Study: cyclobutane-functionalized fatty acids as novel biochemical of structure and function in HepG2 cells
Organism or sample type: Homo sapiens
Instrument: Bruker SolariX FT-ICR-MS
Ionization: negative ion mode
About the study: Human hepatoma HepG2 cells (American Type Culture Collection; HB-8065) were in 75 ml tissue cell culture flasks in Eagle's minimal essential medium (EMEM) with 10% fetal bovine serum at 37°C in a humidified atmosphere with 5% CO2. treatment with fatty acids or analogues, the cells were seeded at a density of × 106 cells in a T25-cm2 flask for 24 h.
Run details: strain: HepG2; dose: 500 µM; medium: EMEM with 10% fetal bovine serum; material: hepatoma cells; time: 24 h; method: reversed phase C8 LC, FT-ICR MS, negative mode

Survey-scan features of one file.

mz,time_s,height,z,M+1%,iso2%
595.537,1314,2.4e5,-,-,-
297.278,1315,1.1e7,1,20,3
1058.837,1315,3.8e5,1,63,27
595.556,1316,8.0e6,1,41,9
198.528,1316,4.4e5,3,37,-
596.570,1316,2.5e5,-,-,-
846.563,1326,1.6e5,-,-,-
729.161,1327,1.6e5,-,-,-
820.549,1328,2.6e5,-,-,-
568.352,1331,2.3e5,-,-,-
838.514,1332,1.4e5,-,-,-
937.493,1333,1.6e5,-,-,-
807.574,1334,5.6e5,-,-,-
877.520,1339,3.0e5,-,-,-
927.533,1339,2.9e5,-,-,-
804.555,1339,1.6e5,-,-,-
821.553,1340,1.4e5,-,-,-
878.523,1341,2.4e5,-,-,-
928.535,1342,1.4e5,-,-,-
827.083,1344,1.5e5,-,-,-
830.569,1345,4.0e5,1,60,-
833.588,1345,1.3e5,-,-,-
883.601,1346,2.1e5,-,-,-
840.472,1347,2.5e5,1,45,-
824.523,1349,2.1e5,-,-,-
808.578,1349,2.0e5,-,-,-
843.494,1351,1.5e5,-,-,-
882.598,1352,2.9e5,-,-,-
832.586,1352,1.8e5,-,-,-
719.518,1353,2.5e5,1,49,-
905.550,1355,1.8e5,-,-,-
827.084,1355,1.4e5,-,-,-
851.505,1356,1.7e5,-,-,-
820.513,1356,1.4e5,1,69,-
297.278,1363,1.5e5,-,-,-
828.554,1365,1.6e5,-,-,-
816.474,1365,2.0e5,-,-,-
766.461,1367,1.9e5,-,-,-
838.478,1367,1.4e5,-,-,-
877.521,1372,1.4e5,-,-,-
903.534,1379,2.0e5,1,57,-
792.475,1379,1.3e5,1,63,-
830.569,1382,3.5e5,-,-,-
929.546,1382,1.5e5,1,66,-
879.535,1384,6.0e5,1,63,18
819.496,1389,2.6e5,-,-,-
830.532,1389,1.4e5,-,-,-
820.500,1392,1.8e5,-,-,-
905.550,1393,4.7e5,1,66,-
803.176,1393,1.9e5,1,64,-
759.519,1393,1.4e5,-,-,-
832.586,1395,1.3e5,-,-,-
931.564,1396,1.9e5,-,-,-
832.527,1397,1.6e5,-,-,-
802.503,1400,1.4e5,-,-,-
956.532,1400,2.0e5,1,59,-
907.566,1401,1.9e5,-,-,-
881.493,1405,2.1e5,-,-,-
722.481,1406,2.1e5,-,-,-
824.523,1407,1.3e5,-,-,-
907.507,1408,1.9e5,1,90,-
818.489,1408,1.3e5,-,-,-
756.500,1409,1.6e5,-,-,-
745.485,1412,1.7e5,-,-,-
804.555,1412,1.7e5,-,-,-
805.523,1414,1.4e5,-,-,-
748.495,1415,5.9e5,-,-,-
804.519,1417,2.8e5,-,-,-
797.514,1419,2.0e5,1,57,-
808.528,1420,2.0e5,-,-,-
831.536,1420,1.8e5,-,-,-
857.495,1421,1.4e6,1,58,16
776.527,1422,1.7e5,1,57,-
906.553,1422,1.5e5,-,-,-
758.516,1423,4.5e5,-,-,-
830.533,1425,2.8e5,-,-,-
883.509,1426,2.6e6,1,55,-
294.524,1426,1.6e5,3,57,-
905.549,1426,2.2e5,-,-,-
749.499,1427,2.9e5,-,-,-
774.510,1428,4.2e5,1,51,-
759.519,1428,2.2e5,-,-,-
806.477,1429,4.1e5,1,59,-
840.494,1429,1.3e5,-,-,-
833.496,1430,7.2e5,1,47,-
802.540,1430,1.9e5,-,-,-
794.491,1431,5.5e5,1,48,32
907.565,1434,3.5e5,1,46,-
760.474,1438,3.2e5,1,58,-
832.491,1439,3.1e5,-,-,-
832.549,1442,3.8e5,-,-,-
871.509,1443,1.8e5,1,56,-
691.477,1443,2.3e5,-,-,-
850.537,1444,2.8e5,-,-,-
745.485,1446,3.1e5,-,-,-
761.534,1446,1.7e5,-,-,-
880.189,1448,1.6e5,-,-,-
985.566,1448,1.4e5,-,-,-
760.531,1449,3.4e5,-,-,-
847.567,1449,2.1e5,-,-,-
877.191,1450,2.8e5,1,72,58
717.491,1450,1.9e5,-,-,-
909.523,1451,4.7e5,1,51,-
786.546,1452,7.6e5,1,48,-
851.540,1452,1.8e5,-,-,-
747.501,1452,1.6e5,-,-,-
846.563,1453,3.7e5,-,-,-
710.461,1453,1.9e5,-,-,-
782.478,1453,1.8e5,-,-,-
808.492,1453,1.8e5,-,-,-
655.502,1454,1.4e5,-,-,-
733.533,1455,1.8e5,-,-,-
773.515,1456,4.5e5,1,41,-
827.082,1456,1.3e5,-,-,-
732.465,1458,4.8e5,-,-,-
859.510,1459,1.6e6,1,52,14
922.583,1460,5.2e5,1,51,-
736.475,1462,1.3e6,1,46,-
683.532,1462,2.5e5,1,50,-
733.469,1463,2.4e5,-,-,-
799.529,1464,1.4e5,-,-,-
758.516,1465,2.7e5,-,-,-
580.484,1465,1.3e5,-,-,-
738.481,1466,1.4e5,-,-,-
885.462,1467,1.3e5,-,-,-
836.515,1468,6.8e5,-,-,-
758.479,1468,3.2e5,1,60,-
687.465,1468,2.7e5,-,-,-
760.544,1468,1.6e5,-,-,-
885.524,1469,1.1e7,1,45,15
295.196,1469,6.6e5,3,43,-
1771.986,1469,2.1e5,1,106,67
442.786,1469,1.7e5,2,45,-
835.512,1470,1.4e6,-,-,-
686.462,1471,4.7e5,-,-,-
837.518,1471,2.2e5,-,-,-
906.588,1473,1.7e5,-,-,-
681.517,1473,1.6e5,-,-,-
861.526,1474,3.2e6,1,45,16
784.530,1474,5.3e5,1,31,-
287.195,1474,1.8e5,-,-,-
784.494,1477,2.9e5,-,-,-
713.480,1478,2.6e5,-,-,-
696.283,1478,2.4e5,1,35,-
760.531,1480,7.8e5,1,42,-
788.551,1482,2.7e5,-,-,-
785.497,1482,1.4e5,-,-,-
721.486,1482,1.3e5,-,-,-
873.525,1483,4.8e5,1,56,-
832.549,1483,4.0e5,1,57,-
911.538,1483,3.5e5,1,71,-
744.546,1483,2.2e5,-,-,-
786.546,1485,1.7e6,1,53,-
563.332,1485,1.8e5,-,-,-
684.535,1485,1.6e5,-,-,-
747.500,1486,2.6e6,1,40,13
834.485,1486,1.4e5,-,-,-
249.182,1486,1.4e5,3,51,-
659.452,1486,1.6e5,-,-,-
834.506,1487,1.8e6,-,-,-
683.532,1487,4.0e5,-,-,-
874.593,1487,3.7e5,-,-,-
709.547,1488,1.9e5,1,52,-
762.468,1488,1.6e5,-,-,-
773.515,1489,2.4e5,-,-,-
1012.592,1490,2.6e5,1,55,-
875.597,1490,2.4e5,-,-,-
254.179,1490,1.4e5,3,53,-
1038.605,1491,1.4e5,-,-,-
750.490,1492,2.0e5,-,-,-
762.489,1493,2.4e6,1,47,14
899.539,1493,1.7e5,-,-,-
645.437,1493,1.3e5,-,-,-
788.504,1495,2.5e6,1,52,13
685.490,1495,1.3e5,-,-,-
262.851,1495,1.3e5,3,60,-
951.205,1496,3.0e5,-,-,-
800.524,1496,2.5e5,1,57,-
850.585,1497,1.9e5,-,-,-
913.554,1499,3.7e5,1,62,25
952.206,1500,2.2e5,1,91,-
848.579,1503,8.9e5,-,-,-
887.540,1504,9.6e6,1,54,14
295.868,1504,5.8e5,3,50,-
1776.015,1504,2.0e5,-,-,-
599.489,1504,1.8e5,1,49,-
443.794,1504,1.6e5,2,57,-
712.476,1504,4.4e5,1,48,-
1626.997,1504,2.1e5,1,91,-
847.566,1504,1.3e5,-,-,-
582.500,1505,9.7e5,1,48,-
804.555,1505,1.4e5,-,-,-
671.067,1506,1.3e5,-,-,-
811.511,1508,3.4e5,-,-,-
950.612,1508,2.7e5,1,68,-
838.529,1509,1.3e5,-,-,-
734.353,1511,2.0e5,1,61,-
849.582,1512,5.2e5,-,-,-
875.541,1512,3.5e5,1,54,-
1478.956,1512,2.8e5,-,-,-
738.526,1512,1.6e5,-,-,-
901.555,1512,2.4e5,1,68,-
788.560,1512,1.9e5,-,-,-
810.508,1513,6.9e5,-,-,-
738.491,1514,1.0e7,1,44,12
246.178,1514,5.9e5,3,42,-
1477.952,1514,3.3e5,-,-,-
1630.013,1514,1.3e5,-,-,-
369.262,1515,1.5e5,-,-,-
1503.961,1516,5.8e5,1,99,55
738.456,1516,1.9e5,-,-,-
863.541,1517,1.8e6,1,53,18
254.851,1517,7.6e5,3,44,-
760.477,1518,1.4e5,-,-,-
764.505,1519,1.4e7,1,44,12
1529.981,1519,5.3e5,1,115,66
382.270,1519,2.0e5,2,47,-
254.851,1520,7.8e5,3,43,-
1525.973,1520,1.8e5,1,89,67
585.463,1520,1.3e5,-,-,-
832.488,1521,1.9e5,1,47,-
1655.027,1521,1.6e5,-,-,-
760.495,1521,1.5e6,1,46,-
1453.956,1522,1.5e5,1,118,-
724.313,1523,6.8e5,1,37,-
637.492,1523,2.7e5,-,-,-
1480.967,1523,2.0e5,-,-,-
611.478,1524,2.3e5,-,-,-
762.501,1524,1.7e5,-,-,-
1066.635,1526,7.4e5,1,67,21
238.178,1526,3.0e5,-,-,-
788.516,1526,2.1e5,-,-,-
638.496,1526,1.5e5,-,-,-
1040.620,1527,6.5e5,1,50,19
827.542,1527,5.3e5,-,-,-
786.491,1527,1.3e5,-,-,-
883.601,1528,4.6e5,-,-,-
688.477,1529,2.4e6,1,50,11
916.573,1529,2.5e5,-,-,-
229.505,1529,1.4e5,-,-,-
786.509,1530,1.3e6,1,51,-
836.522,1530,7.3e5,-,-,-
714.474,1530,5.7e5,-,-,-
714.465,1530,2.8e5,-,-,-
1502.970,1530,1.9e5,-,-,-
1479.963,1530,1.9e5,1,83,-
1403.942,1530,1.7e5,1,99,-
889.556,1530,2.4e6,1,51,15
782.475,1530,1.7e5,-,-,-
296.540,1530,1.4e5,3,53,-
786.544,1531,1.4e5,-,-,-
714.492,1532,9.5e6,1,47,10
775.530,1532,1.1e6,1,39,9
238.178,1532,5.9e5,3,45,-
915.570,1532,4.8e5,-,-,-
715.480,1532,3.6e5,-,-,-
837.525,1532,3.5e5,-,-,-
1429.954,1532,3.4e5,1,87,-
715.468,1532,1.4e5,-,-,-
817.537,1532,1.3e5,-,-,-
687.482,1533,1.7e5,-,-,-
357.261,1533,1.4e5,2,37,-
663.507,1533,1.3e5,-,-,-
1455.971,1534,3.4e5,-,-,-
853.556,1534,2.5e5,-,-,-
1026.219,1535,3.3e5,-,-,-
726.491,1535,2.8e5,1,62,-
1277.757,1535,2.5e5,1,72,-
741.486,1535,1.9e5,-,-,-
1527.986,1535,1.5e5,1,87,-
1456.974,1537,3.1e5,1,51,-
740.466,1537,1.6e5,-,-,-
748.495,1537,1.3e5,-,-,-
752.505,1538,8.2e5,1,45,-
852.553,1538,4.8e5,-,-,-
1027.217,1538,2.8e5,1,70,56
1024.627,1538,2.7e5,-,-,-
1251.745,1538,2.0e5,-,-,-
1025.219,1539,3.2e5,-,-,-
740.506,1539,8.4e6,1,43,13
812.524,1539,1.3e6,-,-,-
246.850,1539,4.9e5,3,41,-
1481.980,1539,2.3e5,1,79,60
884.604,1539,1.8e5,-,-,-
808.491,1539,1.5e5,-,-,-
370.270,1539,1.3e5,-,-,-
740.489,1541,6.0e5,1,49,-
814.529,1541,2.0e5,1,42,-
859.667,1542,1.5e5,-,-,-
827.083,1543,1.4e5,-,-,-
850.585,1543,1.3e5,-,-,-
813.527,1544,6.3e5,-,-,-
788.561,1544,2.2e5,-,-,-
826.538,1546,9.3e5,-,-,-
778.519,1546,2.5e5,-,-,-
1054.636,1546,2.5e5,1,62,-
762.383,1546,2.0e5,-,-,-
722.497,1546,1.9e5,-,-,-
814.576,1546,1.4e5,-,-,-
882.598,1547,7.8e5,-,-,-
748.511,1548,3.1e5,-,-,-
790.549,1548,1.3e5,-,-,-
816.534,1548,3.1e5,1,50,-
647.453,1548,2.6e5,-,-,-
779.523,1548,1.3e5,-,-,-
790.519,1549,3.4e6,1,49,12
263.523,1549,2.1e5,3,46,-
1531.998,1549,1.5e5,1,105,-
980.649,1549,1.3e5,-,-,-
610.530,1550,1.7e5,-,-,-
699.481,1552,1.4e5,-,-,-
674.470,1553,1.5e5,-,-,-
747.531,1553,1.3e5,-,-,-
978.642,1554,5.1e5,1,74,-
689.521,1554,2.2e5,-,-,-
838.538,1555,3.9e5,1,52,-
1004.657,1555,2.8e5,1,77,-
774.510,1555,2.0e5,1,43,-
891.571,1556,2.6e5,1,35,-
563.495,1556,3.8e5,1,47,-
589.509,1557,3.4e5,1,41,-
828.544,1557,1.8e5,-,-,-
613.493,1558,6.3e5,1,45,-
702.492,1558,3.7e5,1,42,-
673.467,1559,3.4e5,1,47,-
827.083,1559,1.3e5,-,-,-
639.508,1560,2.2e6,1,46,12
729.510,1560,5.0e5,-,-,-
816.599,1560,1.4e5,-,-,-
213.180,1560,1.4e5,-,-,-
1335.993,1561,1.6e5,-,-,-
665.522,1562,6.3e5,1,62,-
1068.650,1562,4.4e5,1,84,26
741.493,1562,2.2e5,-,-,-
728.507,1563,1.0e6,-,-,-
730.513,1563,1.5e5,-,-,-
1361.001,1563,1.4e5,1,79,-
752.343,1564,1.2e6,1,42,-
255.523,1564,7.2e5,-,-,-
1507.993,1564,4.2e5,1,84,-
917.585,1564,2.5e5,1,50,-
962.648,1565,1.9e5,1,60,-
609.546,1565,1.6e5,1,48,-
829.512,1565,1.4e5,-,-,-
1469.037,1566,1.8e5,-,-,-
255.523,1568,8.8e5,-,-,-
1548.023,1568,1.4e5,-,-,-
747.548,1570,1.5e6,-,-,-
255.857,1572,4.8e5,-,-,-
1537.023,1572,3.6e5,-,-,-
749.554,1572,2.2e5,-,-,-
1018.671,1572,2.2e5,-,-,-
747.530,1572,1.3e5,-,-,-
766.451,1573,1.4e5,-,-,-
766.483,1573,3.9e5,1,54,21
766.558,1573,3.6e5,1,54,-
383.278,1573,3.2e5,2,47,-
1534.012,1574,1.6e6,1,99,52
792.535,1574,1.4e6,1,50,17
1470.041,1574,2.4e5,1,48,-
1561.024,1574,2.3e5,-,-,-
1099.232,1574,2.2e5,1,104,85
766.520,1575,2.3e7,1,46,12
255.523,1575,1.4e6,3,43,-
383.265,1575,1.9e5,2,52,-
1102.231,1575,1.7e5,-,-,-
153.316,1575,1.5e5,-,-,-
1549.024,1575,1.4e5,-,-,-
1538.026,1575,1.4e5,-,-,-
834.504,1576,4.2e5,1,71,-
1560.020,1577,1.7e5,-,-,-
1510.010,1580,4.7e5,1,87,-
1483.996,1580,2.9e5,1,89,-
995.700,1581,1.6e5,-,-,-
691.537,1582,1.4e5,-,-,-
247.522,1582,4.7e5,-,-,-
790.413,1584,2.1e5,-,-,-
969.686,1584,1.7e5,-,-,-
1035.691,1585,1.9e5,-,-,-
748.551,1586,7.5e5,-,-,-
247.856,1586,3.2e5,-,-,-
1009.673,1586,1.9e5,1,73,-
716.541,1586,1.4e5,-,-,-
1194.727,1588,2.9e5,1,81,-
986.684,1589,1.4e5,1,58,-
1032.685,1590,1.7e6,1,70,26
717.495,1590,3.6e5,-,-,-
638.560,1590,2.1e5,-,-,-
811.509,1590,1.8e5,-,-,-
718.514,1590,1.2e6,1,16,-
1435.991,1590,2.2e5,-,-,-
691.593,1590,1.8e5,-,-,-
1731.155,1590,1.6e5,-,-,-
972.706,1590,1.3e5,-,-,-
716.483,1591,3.4e5,1,49,-
690.589,1591,2.3e5,-,-,-
790.532,1591,1.9e5,-,-,-
664.575,1591,1.6e5,-,-,-
818.549,1591,1.6e5,1,54,-
784.492,1591,1.4e5,-,-,-
